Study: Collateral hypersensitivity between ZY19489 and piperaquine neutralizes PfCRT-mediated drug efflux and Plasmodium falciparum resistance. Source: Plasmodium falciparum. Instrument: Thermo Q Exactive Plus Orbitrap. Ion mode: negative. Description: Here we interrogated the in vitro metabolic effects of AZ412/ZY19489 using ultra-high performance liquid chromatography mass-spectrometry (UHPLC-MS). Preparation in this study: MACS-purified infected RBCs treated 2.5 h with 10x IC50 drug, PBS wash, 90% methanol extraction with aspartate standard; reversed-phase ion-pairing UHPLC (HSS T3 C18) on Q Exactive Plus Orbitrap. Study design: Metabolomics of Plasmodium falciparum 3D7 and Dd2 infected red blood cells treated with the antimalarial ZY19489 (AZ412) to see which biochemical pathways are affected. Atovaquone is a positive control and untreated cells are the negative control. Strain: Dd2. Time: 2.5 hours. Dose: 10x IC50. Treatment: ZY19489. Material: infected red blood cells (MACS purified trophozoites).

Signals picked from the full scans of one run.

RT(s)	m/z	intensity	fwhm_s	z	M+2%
17	145.087	4.9e5	395	-	-
43	300.127	6.9e4	34	-	-
49	187.010	2.2e5	4	1	13
50	202.026	1.3e5	5	1	-
52	283.029	1.8e5	7	1	15
54	365.032	8.9e4	20	-	-
54	127.001	5.7e5	26	1	-
54	209.004	3.1e5	24	-	-
55	141.014	1.2e5	4	-	-
56	141.034	7.6e4	6	-	-
57	141.028	1.2e5	2	-	-
57	141.005	1.4e5	4	-	-
58	140.999	8.3e4	13	-	-
59	141.014	1.8e5	10	-	-
61	141.035	7.7e4	11	-	-
62	141.028	1.1e5	2	-	-
62	141.005	1.5e5	2	-	-
63	141.030	1.1e5	4	-	-
63	306.981	8.6e4	23	-	-
66	388.985	1.1e5	21	-	-
69	141.014	3.2e5	9	-	-
69	322.995	1.3e5	12	-	-
69	470.987	9.4e4	19	-	-
69	169.048	4.7e5	24	1	-
69	373.011	3.4e5	22	1	-
69	537.017	1.5e5	20	1	-
69	141.035	1.2e5	11	-	-
69	619.020	1.1e5	18	-	-
69	701.024	7.5e4	18	-	-
69	140.994	6.7e4	4	-	-
70	797.042	4.1e5	7	1	6
70	746.987	2.7e5	7	1	17
70	251.051	1.4e5	21	-	-
70	552.991	9.7e4	19	-	-
70	497.061	6.7e4	12	-	-
70	238.994	5.5e5	16	-	-
70	291.008	4.2e5	24	-	-
70	582.980	3.3e5	9	1	12
70	664.984	3.0e5	8	1	-
70	500.977	2.8e5	10	1	13
